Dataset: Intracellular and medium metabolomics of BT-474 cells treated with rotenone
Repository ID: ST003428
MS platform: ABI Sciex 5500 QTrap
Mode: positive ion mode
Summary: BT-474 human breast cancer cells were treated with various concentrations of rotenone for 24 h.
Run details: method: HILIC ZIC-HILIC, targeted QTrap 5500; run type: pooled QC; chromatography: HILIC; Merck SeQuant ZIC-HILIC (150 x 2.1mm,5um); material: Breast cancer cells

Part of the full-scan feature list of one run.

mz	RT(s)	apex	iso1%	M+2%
86.096	218	1.2e4	-	-
456.800	253	1.6e4	-	-
86.096	263	8.0e6	-	-
69.070	263	7.6e6	-	-
456.800	293	2.6e2	-	-
122.027	370	1.7e5	-	-
90.055	382	1.4e6	-	-
76.039	415	9.8e5	-	-
122.027	459	5.0e4	-	-
60.080	604	4.1e6	-	-
